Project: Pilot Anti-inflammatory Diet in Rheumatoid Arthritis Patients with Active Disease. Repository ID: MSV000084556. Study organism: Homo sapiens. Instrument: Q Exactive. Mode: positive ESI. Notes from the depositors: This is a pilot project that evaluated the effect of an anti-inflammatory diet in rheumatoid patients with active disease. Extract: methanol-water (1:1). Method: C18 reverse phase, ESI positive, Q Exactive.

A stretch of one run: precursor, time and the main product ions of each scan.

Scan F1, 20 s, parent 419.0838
peak_mz	419.0849	255.0159	254.0085	237.0052	200.9807	188.9849	174.9693	173.9617	170.9737	162.9691	158.9740	150.9692	144.9585	132.9586
height	100	96	9	15	5	27	8	5	7	7	12	7	5	23

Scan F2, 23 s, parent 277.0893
peak_mz	277.0889	259.0785	249.0049	205.0699	177.0080	101.9863
height	100	13	2	4	2	2

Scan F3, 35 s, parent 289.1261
peak_mz	289.1256	217.0385	207.0173	189.0067	134.9960	116.9864	98.9758	69.9750	60.0525
height	100	5	13	22	4	10	16	3	3

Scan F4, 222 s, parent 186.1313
peak_mz	163.1149	145.1041	127.0939	121.0682	107.0525	95.0164	93.0372	84.9604	81.0008	79.0217	77.0060	75.0267	62.9903	61.0112
height	100	20	6	6	11	22	45	9	6	45	11	18	6	35

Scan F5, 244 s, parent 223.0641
peak_mz	223.0639	209.0121	159.0078	84.9605	77.0327
height	100	17	12	12	12

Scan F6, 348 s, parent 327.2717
peak_mz	327.2723	308.0923	308.0623	127.8551	109.0790	95.0165	77.0060
height	34	8	10	6	6	100	27

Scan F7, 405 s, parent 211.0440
peak_mz	187.9945	169.0804	168.0764	152.0068	151.0117	137.9677	119.9573	82.0268	77.0240	66.9561
height	17	18	15	100	17	25	81	7	9	5

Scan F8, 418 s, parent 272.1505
peak_mz	272.1504	231.1248	230.1403	175.0473
height	100	23	52	7

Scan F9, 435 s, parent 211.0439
peak_mz	194.0180	187.9944	169.9840	169.0809	168.0767	152.0066	151.0704	151.0114	150.0667	137.9676	119.9572	88.1079	77.0296	77.0257
height	7	6	3	17	23	100	5	11	3	12	28	3	5	3

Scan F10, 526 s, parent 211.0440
peak_mz	170.0297	152.0067	151.0112	143.1456	70.0890
height	22	100	16	7	5

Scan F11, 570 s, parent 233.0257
peak_mz	150.0664	148.0870	147.0141	105.0039	104.0087	87.9774	83.0612	77.0286	67.9510	53.0773
height	15	6	21	15	100	63	7	6	5	5

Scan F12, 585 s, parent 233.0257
peak_mz	175.0055	151.0724	150.0663	147.0142	105.0043	104.0088	87.9776	77.0309	67.0604	65.9721	61.9248
height	4	5	12	24	7	100	49	8	4	4	4

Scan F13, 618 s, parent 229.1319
peak_mz	188.1056	187.0970	147.0779	147.0664	101.8974	77.0549
height	100	34	9	15	6	7
